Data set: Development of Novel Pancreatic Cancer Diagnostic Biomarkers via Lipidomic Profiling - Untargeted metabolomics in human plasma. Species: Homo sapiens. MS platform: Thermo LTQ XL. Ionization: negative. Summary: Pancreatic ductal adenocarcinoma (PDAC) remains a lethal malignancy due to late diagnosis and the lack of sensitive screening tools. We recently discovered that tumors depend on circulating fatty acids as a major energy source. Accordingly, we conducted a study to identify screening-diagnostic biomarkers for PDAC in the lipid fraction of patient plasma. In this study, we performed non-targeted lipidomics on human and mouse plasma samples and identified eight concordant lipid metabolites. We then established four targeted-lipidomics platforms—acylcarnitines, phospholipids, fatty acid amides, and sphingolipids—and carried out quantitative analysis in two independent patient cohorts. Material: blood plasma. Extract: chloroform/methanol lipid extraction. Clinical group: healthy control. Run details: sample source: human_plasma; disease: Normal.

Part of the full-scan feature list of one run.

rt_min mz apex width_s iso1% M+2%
11.55 845.670 2.8e4 19 62 -
11.58 110.984 1.7e4 12 - -
12.42 157.011 1.6e4 139 - -
12.43 374.905 1.5e4 9 - -
12.45 240.928 1.6e4 39 - -
12.64 859.686 4.3e4 16 49 -
12.64 218.971 1.4e4 16 - -
12.71 110.984 1.7e4 18 - -
13.25 306.918 6.5e4 46 - -
13.25 694.631 5.9e4 12 44 -
13.25 170.944 3.9e4 59 - -
13.25 240.928 3.1e4 43 - -
13.25 374.905 3.0e4 36 - -
13.26 452.921 4.3e4 50 - -
13.64 157.011 2.4e4 68 - -
14.48 113.989 1.9e4 88 - -
15.01 128.975 1.9e4 114 - -
15.44 162.982 4.3e4 5 - -
15.44 104.954 3.5e4 150 - -
15.44 374.905 3.0e4 162 - -
15.44 240.928 2.8e4 161 - -
15.45 128.975 2.4e4 29 - -
15.85 249.962 1.7e4 5 - -
16.56 128.975 2.1e4 65 - -
17.12 139.007 2.5e4 23 - -
17.46 249.963 3.3e4 12 - -
17.47 316.946 4.4e5 22 - -
17.47 384.933 1.9e5 26 - -
17.47 452.921 8.6e4 21 - -
17.47 113.989 3.9e4 13 - -
17.56 158.978 1.4e5 8 - -
17.56 226.965 1.1e5 9 - -
17.56 294.952 5.9e4 4 - -
17.60 378.917 1.3e5 11 - -
17.60 128.975 7.9e4 38 - -
17.60 164.927 5.4e4 10 - -
18.09 164.927 5.0e4 28 - -
18.42 91.004 3.9e5 6 - -
18.63 164.927 5.1e4 11 - -
18.91 226.965 5.5e4 7 - -
19.00 378.916 6.9e4 6 - -
19.08 140.986 6.5e4 22 - -
19.16 91.004 3.7e5 3 - -
19.16 226.965 5.3e4 8 - -
19.17 164.927 5.3e4 10 - -
19.34 91.004 5.3e5 6 - -
19.35 140.986 9.6e4 7 - -
19.44 140.986 5.9e4 5 - -
19.45 91.004 2.7e5 4 - -
19.67 226.965 6.6e4 16 - -
19.67 378.916 6.3e4 9 - -
19.76 226.965 5.8e4 5 - -
19.76 164.927 5.4e4 6 - -
19.78 91.004 5.4e5 13 - -
